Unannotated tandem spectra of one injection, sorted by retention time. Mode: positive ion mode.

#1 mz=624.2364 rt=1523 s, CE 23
mz,intensity
177.873,82
180.169,86
217.176,88
223.192,95
239.095,93
265.899,96
319.370,82
357.037,100
463.662,100

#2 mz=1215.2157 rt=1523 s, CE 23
mz,intensity
180.932,76
208.167,73
269.088,92
338.893,66
405.138,92
417.269,79
454.664,80
457.748,74
888.307,87
1138.004,100

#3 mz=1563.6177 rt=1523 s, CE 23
mz,intensity
244.691,89
319.311,99
420.313,87
422.444,92
1343.207,100

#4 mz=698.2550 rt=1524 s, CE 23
mz,intensity
82.089,43
145.161,42
221.085,59
239.094,59
295.104,100
369.121,84
409.190,43
610.684,44
636.567,46

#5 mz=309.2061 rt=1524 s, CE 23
mz,intensity
58.306,100
62.189,74
62.422,85
77.664,86
101.317,99
121.560,80
138.287,85
148.120,89
245.968,95

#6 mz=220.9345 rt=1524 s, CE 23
mz,intensity
88.985,15
90.977,100
176.167,21

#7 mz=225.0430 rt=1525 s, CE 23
mz,intensity
62.983,23
77.027,23
88.978,25
131.103,28
197.817,22
225.043,100

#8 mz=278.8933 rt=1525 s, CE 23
mz,intensity
60.951,79
64.901,85
147.116,100

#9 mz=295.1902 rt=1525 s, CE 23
mz,intensity
125.915,100
197.059,88
228.939,95

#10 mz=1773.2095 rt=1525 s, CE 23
mz,intensity
270.817,85
294.284,98
334.671,90
375.239,96
527.597,83
552.153,100
560.187,83
1057.764,93
1179.765,93
1182.667,99
1422.798,89
1641.627,100

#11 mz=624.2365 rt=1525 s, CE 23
mz,intensity
66.077,47
202.089,100
209.779,45
253.990,60
571.173,51

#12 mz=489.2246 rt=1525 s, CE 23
mz,intensity
58.894,6
89.105,6
251.054,6
353.002,6
411.130,6
418.996,7
489.225,100

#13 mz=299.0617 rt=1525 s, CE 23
mz,intensity
66.596,54
69.318,47
83.376,47
104.627,52
108.625,49
110.446,47
113.971,55
125.571,58
172.289,56
299.062,100

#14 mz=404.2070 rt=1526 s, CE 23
mz,intensity
53.961,55
54.080,50
56.003,59
85.920,64
93.956,56
179.203,60
202.066,100
216.127,51
339.749,58

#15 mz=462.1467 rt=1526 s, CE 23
mz,intensity
66.921,90
171.025,83
246.194,81
333.326,100

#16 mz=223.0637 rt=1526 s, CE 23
mz,intensity
75.191,12
79.488,11
97.574,12
97.986,12
127.207,12
223.064,100

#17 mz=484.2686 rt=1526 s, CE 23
mz,intensity
69.008,48
74.026,41
90.970,36
172.978,41
245.861,45
484.276,100

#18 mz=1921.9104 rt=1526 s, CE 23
mz,intensity
167.506,86
217.245,100
283.385,73
295.628,75
306.798,79
492.162,93
1461.363,86
1714.704,85

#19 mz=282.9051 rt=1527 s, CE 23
mz,intensity
96.092,88
141.031,96
142.186,86
195.004,100
204.010,77
207.063,96

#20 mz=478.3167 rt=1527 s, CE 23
mz,intensity
61.948,92
65.964,92
100.110,87
138.822,81
199.854,81
200.138,89
209.252,100
210.846,97
447.004,91

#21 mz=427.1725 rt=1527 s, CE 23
mz,intensity
60.914,18
83.102,15
87.084,18
146.832,17
427.171,100

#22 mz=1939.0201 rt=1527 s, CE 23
mz,intensity
156.150,72
264.570,67
308.529,71
473.639,100
712.937,71
737.962,76
779.154,78
913.788,84
950.674,71
975.831,77

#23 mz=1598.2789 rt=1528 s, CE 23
mz,intensity
195.966,75
227.814,100
251.333,78
296.034,78
368.986,80
404.542,88
1447.356,97

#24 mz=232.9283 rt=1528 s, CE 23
mz,intensity
88.978,72
135.901,59
141.064,57
202.066,100
214.919,64
225.235,60

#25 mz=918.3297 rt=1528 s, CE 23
mz,intensity
170.004,56
202.089,100
248.772,47
385.407,60
612.899,66
746.044,60

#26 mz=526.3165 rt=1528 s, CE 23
mz,intensity
85.117,80
145.000,79
148.838,79
185.096,84
195.147,100
258.839,80
453.928,87

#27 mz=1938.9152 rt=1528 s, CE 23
mz,intensity
164.471,59
186.649,54
201.069,60
202.089,100
240.054,59
254.517,59
358.901,64
599.905,59
710.930,59
867.179,52
888.524,55

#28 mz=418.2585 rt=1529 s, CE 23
mz,intensity
70.934,94
93.109,88
104.013,100
118.950,90
126.963,99
203.050,98

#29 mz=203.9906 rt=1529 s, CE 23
mz,intensity
115.906,11
202.089,23
203.990,100

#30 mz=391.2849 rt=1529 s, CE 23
mz,intensity
101.927,90
102.854,87
117.971,75
242.893,85
287.077,89
310.323,78
340.103,80
360.905,100

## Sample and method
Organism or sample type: Homo sapiens
Acquired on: Thermo Orbitrap Exploris 240
Study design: Human fibroblasts were infected with HCMV or mock-infected and fed a deuterium-labeled LPC(17:0) tracer or ethanol vehicle. Lipids were extracted at 24, 48 and 72 hours post infection to measure PC synthesis via the Lands cycle.
Material: cultured fibroblast cells
Strain: HFF-hTERT fibroblasts
Treatment: mock infection
Time: 72 hours post infection
This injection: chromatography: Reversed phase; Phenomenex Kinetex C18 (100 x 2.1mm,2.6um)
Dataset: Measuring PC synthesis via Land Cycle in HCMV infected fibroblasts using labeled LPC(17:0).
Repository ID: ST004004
